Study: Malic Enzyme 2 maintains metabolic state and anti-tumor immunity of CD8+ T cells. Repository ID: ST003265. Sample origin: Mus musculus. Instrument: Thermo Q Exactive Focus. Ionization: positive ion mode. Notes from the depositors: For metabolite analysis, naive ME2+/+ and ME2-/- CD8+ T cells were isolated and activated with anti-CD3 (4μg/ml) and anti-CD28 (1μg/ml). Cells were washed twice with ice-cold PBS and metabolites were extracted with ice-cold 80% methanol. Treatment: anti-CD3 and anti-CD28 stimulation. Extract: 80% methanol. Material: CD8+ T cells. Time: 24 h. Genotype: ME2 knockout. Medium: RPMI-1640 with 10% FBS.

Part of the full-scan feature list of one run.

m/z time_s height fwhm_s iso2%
312.987 1503 1.1e5 6 -
86.096 1504 4.8e5 11 -
121.031 1504 3.9e5 13 -
352.909 1504 3.3e5 12 -
168.998 1504 2.4e5 7 -
269.976 1504 1.6e5 5 -
273.925 1504 1.4e5 4 -
172.170 1504 1.1e5 240 -
278.946 1504 1.1e5 6 -
191.073 1505 2.1e5 20 -
275.931 1505 1.9e5 14 -
146.118 1505 1.2e5 290 -
290.906 1505 1.1e5 13 -
165.021 1506 2.3e5 17 -
283.008 1506 1.4e5 17 -
199.009 1507 2.9e5 27 -
189.058 1508 3.3e5 17 -
342.975 1508 2.5e5 17 -
114.091 1508 1.8e6 127 -
219.047 1508 1.6e6 15 -
236.074 1508 7.0e5 14 -
151.096 1508 5.1e5 557 -
217.107 1508 4.4e5 14 -
177.055 1508 2.6e5 358 -
173.081 1508 1.5e5 454 -
301.285 1509 2.1e6 23 -
240.232 1509 7.0e5 24 -
360.985 1509 3.1e5 48 -
185.081 1509 1.2e5 17 -
147.113 1509 1.2e5 5 -
172.097 1510 1.1e5 281 -
329.316 1511 1.9e6 28 -
274.274 1511 1.7e6 10 -
318.300 1511 3.4e5 12 -
329.005 1511 2.6e5 442 -
188.139 1511 1.0e5 46 -
268.263 1512 4.7e5 43 -
241.029 1512 1.3e5 9 -
360.128 1512 1.1e5 22 -
205.086 1513 1.0e6 423 -
